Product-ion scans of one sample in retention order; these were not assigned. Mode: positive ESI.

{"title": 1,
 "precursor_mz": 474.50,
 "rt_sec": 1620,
 "x": [147.0647, 341.0176, 415.3535, 417.3705, 429.0845, 433.3659, 441.3726, 443.3830, 445.1188, 451.3759, 459.3833, 461.3916, 463.3784, 465.3341, 467.3485, 469.3985, 471.3458, 471.4165],
 "height": [34, 100, 66, 33, 72, 67, 43, 72, 83, 37, 92, 85, 33, 78, 50, 51, 43, 41]}

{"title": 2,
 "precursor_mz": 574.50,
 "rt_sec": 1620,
 "x": [279.2345, 281.2495, 339.2524, 523.4454, 533.4605, 541.4653, 550.6313, 551.4703, 557.4596, 558.4645, 559.4731, 560.4772, 561.4857, 562.4964, 563.4284, 564.4335, 565.4402, 569.4489],
 "height": [45, 29, 19, 18, 32, 17, 30, 25, 58, 25, 100, 46, 84, 35, 79, 30, 18, 18]}

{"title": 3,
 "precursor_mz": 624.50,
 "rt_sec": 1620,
 "x": [281.2491, 317.2713, 339.2505, 577.4842, 579.5006, 601.4808, 605.4226, 607.4366, 608.4407, 609.4510, 613.4290, 615.4515, 616.4574, 617.4727, 618.4799, 619.4892, 620.4955, 621.5013],
 "height": [16, 10, 15, 11, 9, 10, 12, 20, 9, 12, 20, 38, 16, 74, 34, 100, 64, 19]}

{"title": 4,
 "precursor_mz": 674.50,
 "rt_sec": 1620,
 "x": [59.0607, 184.0737, 651.4574, 653.4039, 653.5455, 654.5387, 655.4304, 655.5606, 656.4269, 656.5626, 657.4441, 658.4490, 659.4490, 660.4356, 661.4384, 663.4548, 669.3841, 671.4044],
 "height": [47, 24, 23, 26, 28, 23, 56, 46, 17, 31, 100, 36, 34, 17, 26, 32, 17, 26]}

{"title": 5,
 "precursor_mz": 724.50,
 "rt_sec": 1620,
 "x": [114.0655, 184.0740, 673.4092, 679.4254, 701.5587, 702.5624, 703.5646, 704.5637, 707.5178, 709.3534, 709.5333, 710.5570, 711.3640, 713.3562, 715.3257, 715.5109, 717.3582, 721.4509],
 "height": [10, 81, 13, 16, 100, 50, 22, 11, 13, 16, 12, 14, 22, 23, 12, 10, 18, 17]}

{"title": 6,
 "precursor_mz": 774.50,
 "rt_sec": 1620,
 "x": [679.4273, 695.4058, 751.3291, 751.6238, 752.6235, 753.3551, 753.6060, 754.3788, 755.3624, 757.3544, 758.5621, 759.5666, 761.5719, 763.5387, 765.5517, 767.5657, 769.3237, 771.3431],
 "height": [17, 16, 26, 100, 54, 47, 23, 26, 29, 33, 16, 19, 30, 22, 17, 18, 19, 15]}

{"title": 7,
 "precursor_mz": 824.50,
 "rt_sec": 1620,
 "x": [575.5005, 576.5085, 677.4189, 679.4273, 695.3979, 801.5684, 803.6104, 805.5782, 806.5930, 808.5931, 811.3068, 812.3209, 812.5634, 815.5779, 816.5816, 817.6038, 819.6075, 821.5765],
 "height": [100, 60, 50, 68, 52, 57, 63, 67, 51, 50, 65, 49, 53, 53, 65, 66, 66, 57]}

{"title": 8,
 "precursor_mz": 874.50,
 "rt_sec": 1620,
 "x": [575.5059, 576.5100, 577.5131, 599.5035, 600.5016, 601.5208, 602.5229, 603.5363, 604.5347, 627.5350, 628.5391, 842.6050, 857.5256, 858.5319, 860.5857, 861.5746, 863.5635, 864.5685],
 "height": [66, 27, 29, 51, 25, 54, 25, 96, 38, 100, 63, 22, 32, 21, 23, 29, 32, 20]}

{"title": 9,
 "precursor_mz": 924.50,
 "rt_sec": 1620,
 "x": [298.9950, 627.5390, 628.5409, 629.5484, 651.5352, 652.5411, 887.5701, 888.5615, 901.5237, 902.5444, 904.5913, 905.5920, 906.5818, 907.5306, 909.5524, 910.5490, 911.5582, 912.5665],
 "height": [7, 100, 47, 20, 8, 8, 22, 12, 20, 8, 14, 10, 11, 7, 63, 33, 22, 7]}

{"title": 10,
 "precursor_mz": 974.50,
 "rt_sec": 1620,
 "x": [951.5334, 952.8041, 953.2491, 954.7467, 956.5408, 956.6545, 957.1697, 957.6271, 958.5634, 959.5769, 960.6743, 962.1835, 963.4894, 964.4700, 965.5022, 969.2801, 971.1549, 972.7358],
 "height": [89, 42, 35, 32, 50, 41, 66, 64, 32, 32, 37, 35, 100, 57, 70, 43, 34, 39]}

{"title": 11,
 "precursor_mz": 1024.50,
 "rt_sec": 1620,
 "x": [1001.1060, 1001.6768, 1002.1961, 1002.6870, 1004.6572, 1005.4753, 1005.6235, 1006.6792, 1006.7548, 1007.4800, 1009.6016, 1010.7169, 1013.6393, 1015.1567, 1016.9026, 1019.6273, 1020.1035, 1022.6761],
 "height": [53, 68, 84, 62, 77, 82, 53, 67, 50, 58, 49, 48, 75, 65, 49, 52, 56, 100]}

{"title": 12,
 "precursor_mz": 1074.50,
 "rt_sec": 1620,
 "x": [1011.5874, 1053.6187, 1054.6503, 1056.1654, 1056.6583, 1056.9355, 1060.6105, 1061.1541, 1067.4489, 1067.6387, 1068.6482, 1069.0144, 1069.6335, 1070.6843, 1071.1615, 1071.6674, 1071.9792, 1072.6512],
 "height": [12, 14, 19, 20, 14, 14, 23, 15, 12, 100, 72, 15, 38, 12, 21, 13, 13, 19]}

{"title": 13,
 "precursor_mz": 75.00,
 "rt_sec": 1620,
 "x": [51.0198, 53.0022, 53.0371, 55.0553, 56.0509, 57.0570, 58.0638, 58.8811, 59.0610, 60.0589, 61.0331, 65.0379, 69.0453, 70.0451, 70.0669, 71.0583, 72.0450, 72.0805],
 "height": [3, 3, 6, 3, 4, 3, 5, 3, 100, 17, 5, 3, 71, 7, 20, 5, 2, 9]}

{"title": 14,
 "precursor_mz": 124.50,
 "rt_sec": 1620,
 "x": [58.0661, 59.0732, 65.0398, 70.0653, 72.0821, 73.0650, 80.0512, 100.1110, 104.1084, 106.0642, 108.0736, 109.0766, 114.0685, 118.0859, 119.0874, 121.0286, 121.0876, 122.0900],
 "height": [66, 26, 7, 7, 8, 5, 6, 5, 6, 5, 9, 5, 5, 100, 12, 6, 7, 10]}

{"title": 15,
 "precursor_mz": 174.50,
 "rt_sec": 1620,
 "x": [58.0664, 85.0282, 93.0670, 103.0406, 107.0508, 118.0875, 121.0812, 135.0449, 135.0934, 149.0242, 156.0443, 157.0934, 158.1531, 160.1046, 162.1133, 163.0402, 163.1205, 171.1132],
 "height": [10, 9, 9, 18, 11, 34, 11, 39, 23, 24, 13, 9, 19, 10, 100, 13, 16, 10]}

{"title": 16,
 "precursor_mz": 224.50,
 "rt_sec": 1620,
 "x": [67.0550, 79.0546, 81.0713, 91.0557, 93.0700, 95.0861, 112.8972, 135.1191, 145.1035, 149.0239, 159.0671, 165.0569, 202.1802, 205.1610, 206.1627, 207.1754, 220.1847, 222.1144],
 "height": [24, 34, 28, 27, 53, 23, 19, 21, 20, 63, 22, 51, 19, 100, 29, 32, 34, 40]}

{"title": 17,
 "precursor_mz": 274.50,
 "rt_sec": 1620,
 "x": [57.0694, 67.0543, 69.0698, 81.0694, 95.0843, 109.1005, 121.1004, 123.1159, 133.1004, 135.1156, 149.0228, 150.0261, 161.1332, 205.0857, 245.2252, 251.1973, 258.1097, 263.2361],
 "height": [5, 7, 6, 12, 10, 6, 6, 5, 7, 5, 100, 10, 5, 8, 12, 7, 5, 14]}

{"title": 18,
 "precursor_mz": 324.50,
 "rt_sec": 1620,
 "x": [81.0696, 83.0838, 112.8950, 114.8926, 133.0986, 245.2238, 253.2555, 263.2367, 264.2401, 279.2293, 281.2454, 282.2495, 299.2581, 300.2585, 301.1449, 311.2539, 317.1136, 317.2643],
 "height": [15, 10, 22, 12, 17, 25, 11, 28, 13, 18, 100, 25, 20, 14, 11, 11, 14, 11]}

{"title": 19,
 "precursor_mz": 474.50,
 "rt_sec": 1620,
 "x": [341.0212, 405.3718, 415.3554, 417.3788, 429.0941, 430.0916, 431.3695, 433.3697, 443.3883, 445.1229, 445.3961, 446.1291, 449.3654, 451.3766, 459.3857, 461.4002, 463.3858, 469.3950],
 "height": [100, 30, 54, 30, 47, 36, 35, 71, 48, 94, 30, 36, 37, 32, 60, 75, 52, 41]}

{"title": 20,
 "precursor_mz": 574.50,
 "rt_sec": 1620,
 "x": [279.2346, 281.2495, 533.4598, 541.4625, 550.6346, 551.4698, 553.4763, 557.4581, 558.4618, 559.4739, 560.4786, 561.4896, 562.4924, 563.4296, 564.4335, 567.4617, 569.4380, 570.4398],
 "height": [41, 23, 30, 20, 28, 28, 19, 51, 26, 100, 42, 81, 35, 51, 19, 20, 39, 20]}

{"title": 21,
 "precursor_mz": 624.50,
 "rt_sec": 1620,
 "x": [279.2323, 281.2481, 317.2677, 577.4822, 579.4970, 601.4996, 603.5311, 605.4253, 607.4349, 609.4498, 613.4289, 615.4514, 616.4619, 617.4741, 618.4799, 619.4908, 620.4958, 621.5001],
 "height": [11, 20, 13, 17, 17, 14, 13, 12, 15, 14, 17, 32, 12, 53, 24, 100, 40, 14]}

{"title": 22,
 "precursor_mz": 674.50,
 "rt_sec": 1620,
 "x": [184.0751, 429.0962, 641.4713, 651.4094, 651.5349, 653.4116, 653.5275, 655.4333, 655.5488, 656.4339, 657.4517, 658.4488, 659.4621, 661.4409, 662.4860, 663.4517, 664.4591, 671.4155],
 "height": [100, 11, 10, 19, 16, 20, 14, 53, 12, 17, 83, 30, 28, 20, 19, 35, 17, 12]}

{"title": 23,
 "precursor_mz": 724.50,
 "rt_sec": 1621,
 "x": [184.0750, 185.0771, 664.4796, 680.4399, 681.4470, 701.4026, 701.5648, 702.5691, 703.5708, 704.5761, 705.5216, 707.5248, 709.5287, 715.5656, 717.5663, 719.5629, 720.5430, 721.4976],
 "height": [82, 11, 7, 7, 6, 5, 100, 55, 26, 10, 8, 5, 6, 6, 5, 7, 5, 5]}

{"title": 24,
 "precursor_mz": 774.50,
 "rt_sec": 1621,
 "x": [184.0729, 723.5348, 751.6111, 752.6127, 754.3276, 757.5335, 758.2267, 758.5497, 759.2316, 759.3530, 760.5247, 761.4037, 761.5851, 762.5411, 762.6191, 763.5714, 765.5250, 769.4974],
 "height": [91, 55, 72, 49, 38, 62, 58, 53, 42, 56, 43, 46, 100, 49, 46, 58, 44, 40]}

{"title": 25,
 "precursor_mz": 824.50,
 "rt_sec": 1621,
 "x": [184.0753, 552.5377, 575.5089, 576.5150, 801.5926, 802.6061, 803.6074, 804.6196, 808.5117, 809.6643, 812.5714, 813.6343, 814.5817, 816.5732, 817.5737, 818.5922, 819.6377, 822.5782],
 "height": [48, 45, 100, 73, 67, 70, 51, 49, 39, 39, 56, 60, 48, 75, 71, 49, 52, 48]}

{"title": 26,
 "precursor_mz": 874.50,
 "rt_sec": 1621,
 "x": [575.5073, 576.5118, 577.5205, 599.5054, 600.5082, 601.5244, 602.5236, 603.5389, 604.5394, 627.5411, 628.5408, 629.5408, 857.5142, 858.5402, 859.5264, 860.5471, 861.5738, 863.5535],
 "height": [90, 37, 26, 73, 30, 61, 29, 100, 40, 100, 51, 24, 49, 24, 38, 23, 32, 25]}

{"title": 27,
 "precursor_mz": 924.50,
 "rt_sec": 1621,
 "x": [341.3002, 625.5148, 627.5361, 628.5391, 629.5395, 651.5297, 887.5678, 888.5791, 889.5718, 901.5135, 902.5148, 903.5328, 904.5914, 905.6006, 909.5448, 910.5542, 911.5593, 912.5591],
 "height": [5, 9, 100, 52, 20, 10, 25, 14, 8, 15, 11, 7, 19, 9, 43, 26, 15, 8]}

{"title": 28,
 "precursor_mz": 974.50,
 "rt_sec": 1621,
 "x": [947.1966, 951.5267, 952.5645, 953.5774, 954.5418, 956.5679, 957.6155, 958.5409, 959.5916, 960.6035, 963.0400, 963.4858, 964.4612, 965.4966, 968.0721, 970.5950, 971.1923, 971.5684],
 "height": [64, 59, 95, 77, 56, 84, 57, 62, 64, 95, 53, 62, 81, 64, 54, 56, 55, 100]}

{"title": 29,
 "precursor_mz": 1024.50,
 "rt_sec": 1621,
 "x": [963.5217, 1000.5885, 1000.7461, 1001.6046, 1001.7785, 1003.1312, 1004.6184, 1005.3331, 1005.4784, 1005.6474, 1006.7783, 1007.5758, 1008.4796, 1011.6161, 1017.1099, 1019.6260, 1022.3283, 1022.6526],
 "height": [56, 80, 60, 96, 57, 57, 64, 57, 57, 57, 70, 77, 100, 57, 57, 88, 61, 94]}

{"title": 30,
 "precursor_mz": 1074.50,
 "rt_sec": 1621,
 "x": [1050.6416, 1050.7853, 1052.8187, 1053.1440, 1055.0275, 1055.4585, 1059.6440, 1060.4352, 1060.6329, 1061.1261, 1062.6403, 1067.6464, 1068.3539, 1068.6493, 1069.5648, 1069.6600, 1070.6421, 1072.7949],
 "height": [20, 22, 22, 20, 22, 36, 34, 22, 21, 20, 28, 100, 19, 63, 28, 27, 21, 23]}

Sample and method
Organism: Homo sapiens
Mass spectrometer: TripleTOF 5600+
Material: serum
Method: SWATH positive mode
Clinical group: NASH with hepatocellular carcinoma
Study: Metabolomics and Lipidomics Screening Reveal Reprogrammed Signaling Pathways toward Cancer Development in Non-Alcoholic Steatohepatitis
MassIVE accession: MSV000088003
